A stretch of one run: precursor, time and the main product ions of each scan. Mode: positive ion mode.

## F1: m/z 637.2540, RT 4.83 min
{159.0786, 0.01}
{271.2061, 0.05}
{279.1103, 0.07}
{335.1708, 0.12}
{433.1501, 0.03}
{453.1234, 0.07}
{509.1873, 0.32}
{565.2415, 0.25}
{565.2715, 0.02}
{581.2313, 0.07}
{620.3098, 0.02}
{621.2620, 0.07}
{621.3105, 1.00}
{621.3475, 0.10}
{622.3027, 0.05}

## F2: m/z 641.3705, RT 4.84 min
{223.0501, 0.02}
{224.0541, 0.02}
{225.0578, 0.01}
{272.2090, 0.01}
{280.1187, 0.02}
{281.1209, 0.01}
{336.1814, 0.02}
{337.1856, 0.02}
{454.1273, 0.01}
{455.1262, 0.04}
{456.1314, 0.04}
{510.1859, 0.02}
{511.1912, 0.12}
{512.1946, 0.17}
{567.2562, 0.06}
{568.2555, 0.16}
{623.3171, 0.04}
{624.3195, 1.00}

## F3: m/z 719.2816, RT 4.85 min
{124.9984, 0.01}
{184.0729, 0.53}
{367.0889, 0.01}
{463.3274, 0.01}
{465.3526, 0.03}
{621.3209, 0.01}
{659.2420, 0.01}
{701.5589, 0.09}
{717.2529, 0.02}
{717.2844, 0.01}
{719.2747, 1.00}

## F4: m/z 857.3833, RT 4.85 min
{116.9695, 0.03}
{195.0364, 0.22}
{237.0829, 1.00}
{719.2793, 0.01}
{857.3843, 0.49}

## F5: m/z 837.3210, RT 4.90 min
{217.0183, 0.22}
{217.1043, 0.02}
{643.2896, 0.99}
{719.2797, 0.02}
{777.2307, 0.01}
{837.3199, 1.00}

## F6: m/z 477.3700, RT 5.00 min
{59.0629, 0.64}
{195.0365, 0.03}
{211.0515, 0.01}
{243.1679, 0.02}
{279.1128, 0.03}
{305.0386, 0.02}
{335.1838, 0.06}
{361.0942, 0.03}
{405.2386, 0.02}
{416.9785, 0.02}
{417.1611, 0.13}
{417.3073, 0.02}
{445.3600, 0.05}
{460.2597, 0.02}
{460.2835, 0.03}
{460.3051, 0.02}
{475.8290, 0.01}
{477.3700, 1.00}

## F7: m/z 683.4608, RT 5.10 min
{59.0625, 0.08}
{195.0458, 0.02}
{468.3767, 0.02}
{489.4245, 0.02}
{510.1899, 0.04}
{542.4733, 0.03}
{561.2648, 0.02}
{563.3062, 0.02}
{622.3335, 0.05}
{623.2821, 0.07}
{623.3159, 0.20}
{623.4412, 0.07}
{624.4115, 0.04}
{624.4557, 0.02}
{647.4310, 0.04}
{666.4724, 0.02}
{666.5050, 0.02}
{683.4620, 1.00}

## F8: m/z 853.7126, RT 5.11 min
{117.0913, 0.04}
{175.1326, 0.08}
{233.1741, 0.06}
{291.2144, 0.05}
{349.2559, 0.03}
{407.3016, 0.01}
{539.6409, 0.01}
{541.3943, 1.00}
{836.6807, 0.31}
{853.7054, 0.64}

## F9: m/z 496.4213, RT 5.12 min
{59.0592, 0.10}
{133.0796, 0.10}
{177.1105, 0.12}
{184.0672, 0.03}
{184.0815, 0.07}
{195.0403, 0.06}
{283.1805, 0.97}
{406.2292, 0.11}
{406.2417, 0.15}
{406.2673, 0.06}
{455.3167, 0.45}
{455.3444, 0.10}
{461.3754, 0.03}
{461.4042, 0.06}
{479.3557, 0.07}
{479.4206, 0.13}
{479.4901, 0.10}
{496.4140, 1.00}

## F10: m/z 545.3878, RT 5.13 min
{59.0619, 0.06}
{59.0701, 0.05}
{100.1164, 0.08}
{485.3550, 0.13}
{545.3904, 1.00}

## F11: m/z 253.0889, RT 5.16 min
{59.0631, 0.38}
{88.9362, 0.03}
{114.9516, 0.03}
{116.9681, 0.72}
{134.9789, 0.05}
{152.9885, 0.02}
{195.0366, 1.00}
{253.0906, 0.10}

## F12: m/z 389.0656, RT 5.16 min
{116.9683, 0.28}
{134.9780, 0.04}
{152.9896, 0.02}
{195.0357, 1.00}
{329.0070, 0.02}
{371.0524, 0.22}
{389.0652, 0.07}

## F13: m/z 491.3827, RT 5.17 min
{59.0630, 0.43}
{116.9620, 0.02}
{195.0382, 0.07}
{491.3820, 1.00}

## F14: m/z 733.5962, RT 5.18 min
{184.0734, 0.38}
{675.5430, 1.00}
{733.5930, 0.12}

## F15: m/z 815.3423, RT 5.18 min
{116.9679, 0.06}
{134.9799, 0.04}
{184.0730, 0.08}
{195.0359, 1.00}
{427.0117, 0.15}
{603.0273, 0.37}
{621.0019, 0.09}
{621.0309, 0.15}
{621.0885, 0.03}
{632.5296, 0.04}
{675.5425, 0.04}
{698.5313, 0.06}
{728.5085, 0.05}
{755.4485, 0.06}
{797.0287, 0.04}
{797.0623, 0.12}
{798.5076, 0.04}
{815.3398, 1.00}

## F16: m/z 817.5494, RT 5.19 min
{163.1073, 0.06}
{184.0748, 0.13}
{219.1753, 0.27}
{364.1840, 0.10}
{470.2319, 0.15}
{503.2953, 0.14}
{526.2887, 0.13}
{632.3364, 0.10}
{638.4504, 0.07}
{688.3934, 0.56}
{697.5248, 0.16}
{713.4903, 0.24}
{744.4612, 0.21}
{757.5374, 0.18}
{759.5576, 0.07}
{759.5889, 0.11}
{800.5167, 0.06}
{817.5464, 1.00}

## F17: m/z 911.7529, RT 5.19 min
{115.0750, 0.01}
{117.0898, 0.04}
{175.1321, 0.07}
{184.0753, 0.01}
{233.1755, 0.06}
{291.2131, 0.03}
{291.2280, 0.02}
{309.2373, 0.01}
{349.2623, 0.06}
{407.2866, 0.01}
{407.3069, 0.02}
{425.3111, 0.01}
{597.5028, 0.01}
{599.4345, 1.00}
{697.5266, 0.02}
{698.5132, 0.01}
{894.7234, 0.34}
{911.7504, 1.00}

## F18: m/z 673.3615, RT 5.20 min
{184.0774, 1.00}
{195.0374, 0.72}
{435.9945, 0.14}
{493.4904, 0.31}
{513.4111, 0.31}
{531.4443, 0.48}
{590.4343, 0.50}
{613.4108, 0.17}

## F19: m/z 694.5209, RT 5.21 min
{253.2461, 0.02}
{280.2750, 0.03}
{327.2854, 0.02}
{346.0097, 0.03}
{407.2657, 0.02}
{448.7953, 0.01}
{474.4655, 0.08}
{474.4906, 0.04}
{492.4716, 0.14}
{579.5361, 0.75}
{624.3845, 0.01}
{635.4465, 0.02}
{654.4124, 0.03}
{664.9751, 0.08}
{665.0095, 0.02}
{665.4785, 0.03}
{677.4996, 0.01}
{694.5205, 1.00}

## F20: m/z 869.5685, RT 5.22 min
{184.0728, 0.20}
{675.5424, 1.00}
{869.5748, 0.15}

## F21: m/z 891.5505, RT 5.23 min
{514.4685, 0.04}
{638.4567, 0.16}
{697.5250, 1.00}
{831.4594, 0.01}
{891.5526, 0.18}

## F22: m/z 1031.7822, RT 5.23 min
{133.0888, 0.07}
{184.0661, 0.08}
{514.4749, 0.20}
{584.2632, 0.28}
{694.5307, 1.00}
{697.5034, 0.15}
{697.5244, 0.52}
{698.5220, 0.15}
{699.5220, 0.31}
{786.0712, 0.08}
{837.4827, 0.25}
{837.5153, 0.67}
{857.5739, 0.08}
{1000.9270, 0.36}

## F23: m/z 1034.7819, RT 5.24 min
{514.4557, 0.07}
{514.4653, 0.07}
{638.4527, 0.20}
{638.4850, 0.07}
{697.5228, 1.00}
{697.5712, 0.08}
{698.5314, 0.04}
{698.5575, 0.04}
{739.4913, 0.02}
{751.5333, 0.02}
{840.5855, 0.04}
{840.6592, 0.04}
{910.4293, 0.03}
{910.5038, 0.11}
{949.5151, 0.03}
{974.5163, 0.04}
{1031.4314, 0.04}
{1034.7834, 0.26}

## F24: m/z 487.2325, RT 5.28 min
{146.8733, 0.02}
{147.0209, 0.10}
{147.1167, 0.03}
{148.8924, 0.02}
{165.0314, 0.04}
{210.9924, 0.04}
{229.0018, 0.05}
{232.9838, 0.06}
{250.9929, 0.01}
{293.1802, 0.01}
{305.0331, 0.05}
{324.9076, 0.06}
{339.0389, 0.02}
{361.0953, 0.11}
{417.1588, 1.00}
{427.0102, 0.31}
{445.0210, 0.04}
{487.2366, 0.45}

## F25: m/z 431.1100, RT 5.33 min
{116.9680, 0.17}
{134.9781, 0.03}
{152.9904, 0.02}
{162.9474, 0.06}
{195.0367, 0.74}
{222.0153, 0.02}
{237.0842, 1.00}
{237.1810, 0.02}
{262.2613, 0.02}
{263.2564, 0.02}
{361.7503, 0.09}
{362.2448, 0.02}
{370.2563, 0.05}
{370.7584, 0.16}
{371.2647, 0.07}
{371.2727, 0.02}
{418.1917, 0.02}
{431.1084, 0.08}

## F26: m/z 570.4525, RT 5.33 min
{89.0609, 0.08}
{100.1108, 0.03}
{133.0832, 0.09}
{177.1074, 0.05}
{177.1237, 0.03}
{195.0383, 0.01}
{297.2563, 0.05}
{370.2497, 0.02}
{370.2625, 0.04}
{371.2169, 0.09}
{371.2395, 0.23}
{376.3501, 0.03}
{510.1890, 0.06}
{553.4390, 0.36}
{570.4583, 1.00}

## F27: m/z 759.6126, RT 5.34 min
{184.0737, 0.31}
{683.5452, 0.01}
{699.3168, 0.01}
{701.5586, 1.00}
{759.6085, 0.16}

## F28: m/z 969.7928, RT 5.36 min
{117.0912, 0.03}
{175.1327, 0.08}
{233.1752, 0.06}
{291.2142, 0.04}
{349.2643, 0.03}
{407.3004, 0.04}
{465.3320, 0.01}
{523.3802, 0.01}
{599.4407, 0.01}
{657.4785, 1.00}
{723.5458, 0.02}
{761.4852, 0.02}
{779.5035, 0.01}
{952.7626, 0.31}
{969.7912, 1.00}

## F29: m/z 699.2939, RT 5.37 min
{184.0699, 0.89}
{195.0369, 0.07}
{505.4118, 0.47}
{516.4825, 0.48}
{640.4514, 1.00}
{640.4891, 0.80}
{682.4070, 0.14}
{697.4910, 0.42}
{697.5245, 0.14}

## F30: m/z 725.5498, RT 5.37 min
{146.9817, 0.01}
{184.0719, 0.02}
{502.4834, 0.01}
{540.4741, 0.02}
{541.4767, 0.04}
{542.4854, 0.13}
{665.4587, 0.02}
{665.4843, 0.02}
{666.4679, 0.25}
{723.2051, 0.01}
{725.5491, 1.00}

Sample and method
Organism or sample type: Homo sapiens
Sample: method: positive mode QTOF; clinical group: healthy control; material: fasted plasma
Study: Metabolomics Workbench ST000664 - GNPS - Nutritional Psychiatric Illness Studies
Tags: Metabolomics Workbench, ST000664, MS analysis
